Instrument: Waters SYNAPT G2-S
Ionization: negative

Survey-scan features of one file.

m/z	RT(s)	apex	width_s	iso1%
367.245	535	1.2e3	5	-
135.970	535	5.2e2	7	-
299.258	536	1.2e4	4	22
177.903	537	3.4e2	11	-
194.906	542	9.2e2	46	-
311.201	545	9.8e3	3	-
297.243	546	1.7e3	11	28
309.145	547	9.1e2	5	-
269.211	548	1.0e3	5	-
257.212	548	5.8e2	3	-
498.926	548	4.6e2	13	-
271.227	552	1.2e3	6	-
145.931	552	3.3e2	9	-
327.123	553	3.4e2	14	-
429.283	554	9.8e2	4	-
481.424	557	5.4e2	21	-
437.324	557	4.7e2	10	-
449.310	557	4.2e2	6	-
339.126	558	9.9e2	4	-
309.145	558	3.9e2	5	-
342.871	558	3.8e2	20	-
118.925	562	6.2e2	36	-
400.906	562	3.5e2	30	-
299.258	563	1.6e3	9	-
327.253	563	9.7e2	9	-
468.892	564	3.6e2	14	-
327.125	565	1.2e4	3	25
271.227	565	3.8e3	4	-
435.308	565	6.8e2	6	-
274.885	565	6.5e2	7	-
285.116	565	6.4e2	14	-
457.314	565	4.5e2	8	-
395.240	566	4.1e2	7	-
300.262	566	3.6e2	9	-
449.323	567	5.4e2	7	-
206.898	567	3.5e2	41	-
112.986	568	1.4e3	79	-
285.243	568	3.8e2	4	-
571.344	570	4.3e2	14	-
187.097	571	6.8e2	15	-
379.264	571	5.6e2	9	-
353.141	573	1.4e4	4	25
253.217	573	2.4e3	5	-
321.204	573	1.1e3	8	-
551.243	573	1.1e3	25	-
145.932	573	3.7e2	14	-
384.933	573	3.3e2	23	-
431.155	575	3.2e2	12	-
290.858	575	3.2e2	53	-
341.141	576	5.8e3	4	24
379.156	576	1.7e3	4	-
377.271	578	7.9e2	61	35
157.012	579	6.0e2	29	-
443.298	579	4.4e2	10	-
681.522	579	4.4e2	9	-
213.015	579	4.2e2	37	-
251.131	579	3.8e2	25	-
306.918	579	3.7e2	38	-
433.330	580	1.0e3	5	-
369.172	580	4.3e2	15	-
573.177	580	3.6e2	6	-
341.140	581	5.3e3	5	33
552.246	581	5.5e2	8	-
339.199	581	4.6e2	25	-
457.314	582	1.1e3	5	-
379.156	584	1.4e3	5	-
316.947	584	7.4e2	14	-
332.920	584	5.7e2	41	-
322.892	585	3.4e2	18	-
599.375	585	3.3e2	22	-
250.144	585	3.2e2	15	-
667.509	586	4.4e2	9	-
267.232	586	3.7e2	9	-
484.863	586	3.4e2	8	-
184.915	586	3.3e2	9	-
238.932	587	4.2e2	24	-
383.313	587	4.1e2	3	-
468.896	587	3.2e2	23	-
264.934	588	5.1e2	31	-
367.156	589	1.2e3	9	21
179.071	589	3.3e2	26	-
485.346	593	1.1e3	6	-
613.392	593	8.0e2	6	-
374.816	593	3.5e2	7	-
431.190	595	9.4e2	58	-
337.205	595	4.5e2	17	-
180.973	596	5.4e2	41	-
348.892	596	3.6e2	16	-
384.190	597	4.2e2	15	-
353.198	597	3.3e2	35	-
353.161	598	1.4e3	3	-
193.087	598	8.8e2	29	-
379.267	598	8.4e2	55	-
168.989	598	6.5e2	31	-
355.157	599	3.2e4	4	25
255.232	599	3.4e3	4	-
323.219	599	1.0e3	4	-
367.156	599	7.9e2	5	-
383.151	599	7.6e2	5	-
209.080	599	5.5e2	29	-
491.356	599	4.7e2	27	-
218.986	599	3.9e2	7	-
196.984	599	3.4e2	38	-
499.361	600	1.2e3	5	-
432.193	600	5.1e2	12	-
281.248	602	1.7e3	6	14
433.186	602	7.4e2	48	-
381.171	603	4.6e3	8	37
117.929	606	1.1e3	80	-
101.942	606	4.0e2	18	-
146.966	607	6.1e2	8	-
381.230	607	4.2e2	15	-
116.928	608	7.0e3	144	-
342.871	608	3.2e2	44	-
119.947	610	3.3e2	15	-
369.173	611	1.6e3	6	24
256.846	611	6.0e2	25	-
217.854	611	5.4e2	38	-
216.854	612	2.0e3	56	-
433.329	613	8.2e2	5	-
655.438	613	5.0e2	5	-
406.064	613	3.7e2	12	-
272.820	613	3.3e2	51	-
333.134	614	2.7e3	15	-
421.038	614	5.1e2	16	-
201.906	614	4.8e2	6	-
365.071	615	1.4e3	11	-
350.126	615	7.8e2	8	29
433.058	615	6.8e2	11	30
307.157	615	3.7e2	16	-
145.931	615	3.7e2	40	-
265.147	617	8.4e4	12	12
405.064	617	1.1e3	14	-
323.106	617	8.2e2	13	-
114.934	617	5.9e2	20	-
553.281	617	5.1e2	7	-
184.916	617	3.3e2	29	-
222.840	618	6.6e2	57	-
334.139	618	5.6e2	8	-
356.160	618	4.9e2	6	-
248.973	619	5.5e2	13	-
349.107	619	4.9e2	16	-
338.760	619	3.9e2	37	-
374.815	619	3.9e2	14	-
366.074	619	3.4e2	13	-
350.123	620	5.4e2	17	-
669.453	621	1.6e3	4	-
199.851	621	6.7e2	51	-
709.561	621	3.3e2	5	-
206.898	623	3.6e2	39	-
238.836	624	1.5e3	75	-
431.195	624	3.6e2	12	-
198.865	624	3.5e2	24	-
200.859	625	2.7e3	82	-
434.188	625	4.3e2	25	-
356.157	625	4.3e2	7	-
379.269	629	5.1e2	9	-
306.822	631	5.8e2	13	-
239.836	631	4.8e2	38	-
691.531	631	4.0e2	32	-
101.934	632	4.7e2	15	-
297.152	633	5.5e3	17	-
299.149	633	4.4e2	11	-
144.923	634	2.4e3	136	-
377.160	635	1.4e3	11	-
281.160	635	4.5e2	13	-
365.139	635	4.5e2	8	-
394.150	635	4.4e2	6	-
477.084	635	3.7e2	13	-
309.173	636	3.6e4	10	15
100.934	636	2.1e3	195	-
369.300	636	7.9e2	7	-
453.392	636	7.0e2	8	-
367.132	636	4.3e2	10	-
347.149	636	4.0e2	9	-
298.156	637	1.0e3	16	-
409.097	637	8.2e2	11	-
393.134	637	3.9e2	10	-
254.809	637	3.8e2	41	-
449.090	637	3.6e2	10	-
279.163	639	9.2e3	13	14
284.840	639	3.5e2	21	-
383.188	640	1.4e4	5	31
283.263	640	2.9e3	5	20
351.250	640	8.2e2	3	-
381.192	640	7.0e2	5	-
409.309	641	4.0e3	4	22
695.538	642	3.1e2	22	-
297.243	643	3.4e2	19	-
201.859	645	6.8e2	72	-
421.186	646	8.6e2	10	27
453.123	646	5.0e2	8	-
358.845	646	3.6e2	14	-
353.199	647	1.9e4	10	20
695.547	647	3.2e2	16	-
233.973	650	3.3e2	13	-
383.315	652	1.1e3	4	-
248.972	652	3.4e2	33	-
313.165	653	1.1e3	21	-
379.155	653	9.2e2	24	-
